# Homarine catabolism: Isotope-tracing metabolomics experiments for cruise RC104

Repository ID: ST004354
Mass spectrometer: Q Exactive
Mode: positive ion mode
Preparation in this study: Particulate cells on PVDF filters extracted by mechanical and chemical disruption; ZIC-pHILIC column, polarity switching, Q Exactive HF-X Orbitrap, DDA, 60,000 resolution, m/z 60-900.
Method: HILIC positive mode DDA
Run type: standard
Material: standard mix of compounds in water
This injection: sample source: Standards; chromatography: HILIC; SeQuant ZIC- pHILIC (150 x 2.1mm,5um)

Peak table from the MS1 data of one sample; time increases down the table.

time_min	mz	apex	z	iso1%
23.43	214.1471	8.4e3	-	-
23.46	329.9786	1.6e4	-	-
23.46	498.9147	1.6e4	-	-
23.46	169.0471	1.5e4	-	-
23.46	291.9816	1.5e4	-	-
23.46	133.0972	1.2e4	-	-
23.46	336.1222	1.1e4	-	-
23.46	136.9708	9.6e3	-	-
23.46	164.1054	9.5e3	-	-
23.46	153.0506	9.2e3	-	-
23.46	259.0084	8.8e3	-	-
23.46	123.0194	8.5e3	-	-
23.46	88.0884	7.8e3	-	-
23.48	243.0311	1.6e4	-	-
23.48	126.0662	1.4e4	-	-
23.48	101.0532	1.2e4	-	-
23.48	229.9497	1.2e4	-	-
23.48	128.0707	9.1e3	-	-
23.48	216.9982	9.0e3	-	-
23.50	71.0692	1.4e4	-	-
23.50	186.0165	1.2e4	-	-
23.50	144.0334	1.2e4	-	-
23.52	497.9182	1.5e4	-	-
23.52	102.0134	1.2e4	-	-
23.52	665.8587	9.1e3	-	-
23.54	164.0802	2.8e4	-	-
23.54	648.8843	1.5e4	-	-
23.56	122.9687	1.5e4	-	-
23.56	163.5250	1.3e4	-	-
23.56	248.0503	1.1e4	-	-
23.56	253.9521	9.6e3	-	-
23.56	172.9583	8.3e3	-	-
23.58	159.0302	2.9e4	-	-
23.58	649.8816	2.1e4	-	-
23.58	153.0327	1.3e4	-	-
23.58	100.0310	1.0e4	-	-
23.60	61.0422	1.4e4	-	-
23.60	114.1046	1.1e4	-	-
23.60	453.9736	1.1e4	-	-
23.60	72.0775	7.9e3	-	-
23.62	88.1126	1.6e4	-	-
23.62	112.0998	1.3e4	-	-
23.65	74.5312	2.0e4	-	-
23.65	307.9562	1.5e4	-	-
23.65	103.5524	1.2e4	-	-
23.65	161.0131	1.2e4	-	-
23.65	233.1223	8.3e3	-	-
23.67	214.9012	1.4e4	-	-
23.67	241.9990	1.3e4	-	-
23.67	188.9233	1.1e4	-	-
23.69	74.0328	2.0e4	-	-
23.69	142.0036	1.9e4	-	-
23.69	153.0506	1.3e4	-	-
23.69	199.1693	1.3e4	-	-
23.69	208.9670	1.1e4	-	-
23.71	433.9213	9.6e3	-	-
23.73	223.0580	1.7e4	-	-
23.73	137.0560	1.3e4	-	-
23.73	138.0661	1.2e4	-	-
23.76	523.8960	1.7e4	-	-
23.76	89.0796	1.7e4	-	-
23.76	107.0858	1.4e4	-	-
23.76	60.0582	1.1e4	-	-
23.76	95.0608	1.1e4	-	-
23.76	543.9416	1.0e4	-	-
23.78	361.9191	1.6e4	-	-
23.78	319.1141	1.5e4	-	-
23.78	202.0397	1.4e4	-	-
23.78	136.9964	1.4e4	-	-
23.78	97.0401	1.2e4	-	-
23.78	287.9510	1.2e4	-	-
23.78	194.0775	1.1e4	-	-
23.78	128.0708	1.0e4	-	-
23.78	68.0502	8.0e3	-	-
23.80	115.0117	1.6e4	-	-
23.80	117.0055	1.5e4	-	-
23.80	285.9742	1.1e4	-	-
23.80	329.9787	1.1e4	-	-
23.80	124.0501	1.1e4	-	-
23.80	203.0064	9.8e3	-	-
23.80	314.0135	8.6e3	-	-
23.82	503.9109	1.9e4	-	-
23.82	177.0546	1.5e4	-	-
23.82	135.9997	1.5e4	-	-
23.82	169.0471	1.4e4	-	-
23.82	518.8924	1.2e4	-	-
23.82	199.9717	1.2e4	-	-
23.82	279.1590	1.1e4	-	-
23.82	259.0205	8.9e3	-	-
23.82	164.1055	8.1e3	-	-
23.84	102.0134	1.9e4	-	-
23.84	214.9014	1.6e4	-	-
23.84	331.9614	1.2e4	-	-
23.84	648.8847	1.0e4	-	-
23.84	245.9943	9.2e3	-	-
23.84	164.0279	8.4e3	-	-
23.86	276.1956	1.6e4	-	-
23.86	230.0844	1.5e4	-	-
23.86	229.9498	1.2e4	-	-
23.86	438.9974	1.2e4	-	-
